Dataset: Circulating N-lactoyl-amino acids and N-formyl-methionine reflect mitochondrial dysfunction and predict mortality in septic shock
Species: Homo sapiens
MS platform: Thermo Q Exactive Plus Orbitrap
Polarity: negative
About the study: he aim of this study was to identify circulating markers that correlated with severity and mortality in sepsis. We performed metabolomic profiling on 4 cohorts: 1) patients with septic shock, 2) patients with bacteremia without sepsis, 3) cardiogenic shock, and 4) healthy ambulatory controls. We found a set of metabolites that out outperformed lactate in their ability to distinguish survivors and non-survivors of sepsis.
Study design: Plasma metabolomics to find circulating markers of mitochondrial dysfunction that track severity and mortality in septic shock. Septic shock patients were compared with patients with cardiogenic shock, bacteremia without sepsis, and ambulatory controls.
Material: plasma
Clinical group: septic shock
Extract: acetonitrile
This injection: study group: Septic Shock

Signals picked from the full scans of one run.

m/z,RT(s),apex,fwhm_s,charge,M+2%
91.030,692,1.7e5,35,-,-
254.913,697,3.8e4,116,-,-
350.861,705,5.2e4,237,-,-
198.918,705,4.7e4,257,-,-
191.012,709,5.4e4,34,-,-
174.947,710,5.5e5,84,-,-
330.902,710,5.4e4,132,-,-
252.924,712,1.9e5,140,-,-
234.914,712,1.1e5,156,-,-
312.891,716,5.1e4,111,-,-
191.012,717,4.8e4,21,-,-
91.030,722,1.2e5,7,-,-
191.011,730,5.4e4,30,-,-
101.061,733,6.5e5,24,-,-
119.035,733,5.6e5,20,-,-
174.947,738,4.7e5,7,-,-
91.030,738,1.3e5,14,-,-
246.950,739,6.9e4,204,-,-
119.035,746,5.5e5,22,-,-
91.030,746,1.2e5,28,-,-
191.012,746,5.1e4,34,-,-
173.957,755,4.3e5,9,-,-
191.012,755,4.2e4,26,-,-
191.011,756,4.0e4,61,-,-
173.957,769,4.5e5,11,-,-
344.006,769,7.8e4,159,-,-
173.957,780,4.9e5,9,-,-
172.952,784,3.8e4,29,-,-
91.030,788,1.1e5,15,-,-
116.929,790,9.2e5,46,-,-
91.030,800,1.2e5,16,-,-
172.950,800,3.9e4,76,-,-
234.976,808,2.1e5,130,1,27
91.030,808,1.3e5,13,-,-
273.891,808,9.7e4,92,-,-
255.880,808,4.1e4,70,-,-
172.950,813,4.7e4,25,-,-
173.957,817,5.9e5,41,-,-
119.035,842,6.0e5,89,-,-
91.030,846,1.7e5,13,-,-
293.176,847,4.3e5,9,1,-
467.141,847,6.3e4,12,-,-
173.957,848,7.2e5,24,-,-
172.950,848,5.5e4,42,-,-
116.929,850,1.0e6,24,-,-
101.061,850,6.4e5,99,-,-
220.971,851,1.4e5,128,-,-
74.025,852,6.2e4,25,-,-
325.184,854,2.4e5,6,-,-
311.169,854,1.9e5,5,-,-
227.202,854,1.2e5,5,-,-
241.217,854,7.9e4,5,-,-
299.259,854,3.9e4,8,-,-
271.228,854,3.9e4,6,-,-
339.200,855,9.0e4,5,-,-
116.025,855,7.6e4,9,-,-
281.249,855,7.3e4,6,-,-
269.249,855,4.9e4,6,-,-
246.958,855,3.9e4,160,-,-
173.957,856,7.7e5,6,-,-
118.041,856,1.6e5,17,-,-
352.213,856,1.5e5,6,1,-
120.057,856,1.3e5,14,-,-
130.041,856,1.2e5,9,-,-
132.057,856,8.2e4,13,-,-
144.057,856,7.4e4,14,-,-
235.121,856,6.7e4,6,-,-
228.004,856,6.7e4,65,1,-
156.057,856,4.5e4,10,-,-
221.155,856,4.2e4,9,-,-
227.005,857,7.3e5,77,1,7
250.982,857,1.6e5,83,-,-
285.989,857,1.0e5,52,-,-
142.041,857,8.8e4,10,-,-
74.025,857,7.2e4,22,-,-
222.968,857,5.8e4,110,-,-
292.192,857,4.7e4,8,-,-
304.928,859,1.9e5,70,-,-
233.978,859,1.1e5,148,-,-
122.025,859,8.2e4,173,-,-
134.047,859,7.4e4,35,-,-
196.903,861,8.2e4,253,-,-
391.289,863,8.9e4,9,1,-
168.981,863,8.4e4,65,-,-
244.961,864,1.6e5,85,-,-
196.984,864,4.0e4,58,-,-
173.957,865,9.0e5,9,-,-
292.946,865,3.1e5,132,-,-
336.964,865,7.0e4,57,-,-
226.951,866,5.3e4,74,-,-
181.009,868,3.8e5,57,1,-
246.981,868,1.6e5,51,-,-
167.983,868,1.2e5,79,-,-
262.955,868,7.6e4,56,-,-
293.945,868,5.7e4,83,-,-
286.974,868,5.3e4,26,-,-
214.969,868,4.3e4,98,-,-
172.951,869,6.7e4,31,-,-
329.030,869,6.0e4,48,-,-
328.984,870,4.5e4,29,-,-
189.089,870,3.9e4,19,-,-
197.994,872,1.4e5,65,-,-
122.025,872,7.9e4,12,-,-
156.944,873,8.4e4,82,-,-
316.982,873,4.0e4,64,-,-
257.016,874,9.6e4,61,-,-
172.964,879,5.5e4,57,-,-
248.987,881,1.0e5,57,-,-
313.053,881,1.0e5,40,1,19
268.998,881,4.5e4,41,-,-
234.922,882,1.1e5,114,-,-
74.025,882,5.7e4,8,-,-
370.869,883,1.0e5,102,1,20
334.939,883,9.0e4,52,1,-
374.328,883,7.5e4,10,-,-
293.891,883,7.0e4,76,-,-
364.889,883,5.5e4,118,-,-
315.042,885,1.0e6,48,1,2
173.957,885,9.4e5,44,1,-
174.955,885,6.2e5,135,-,-
292.892,885,3.7e5,68,-,-
256.961,885,2.1e5,58,-,-
348.935,885,7.7e4,42,-,-
270.935,885,5.9e4,61,-,-
381.977,885,5.0e4,51,-,-
374.895,885,3.9e4,31,-,-
155.947,886,1.2e5,85,-,-
311.902,886,1.1e5,79,-,-
172.966,886,6.5e4,129,-,-
396.865,886,5.1e4,35,-,-
164.012,886,5.0e4,48,-,-
474.842,886,4.0e4,27,-,-
310.902,887,5.2e5,91,-,-
286.912,887,3.2e5,122,-,-
233.924,887,1.6e5,135,-,-
288.909,887,1.4e5,116,-,-
198.991,887,8.8e4,64,-,-
414.876,889,5.1e4,25,-,-
314.928,890,6.5e4,62,-,-
167.021,891,4.9e4,52,-,-
338.895,892,6.6e4,47,-,-
254.961,894,3.3e5,60,-,-
287.911,894,5.0e4,119,-,-
418.902,895,1.4e5,48,1,-
312.899,895,7.3e4,78,-,-
278.997,895,5.2e4,56,-,-
294.888,895,5.2e4,70,-,-
136.936,896,4.1e4,79,-,-
74.025,904,7.4e4,22,-,-
276.943,904,6.1e4,56,-,-
440.885,904,4.7e4,46,-,-
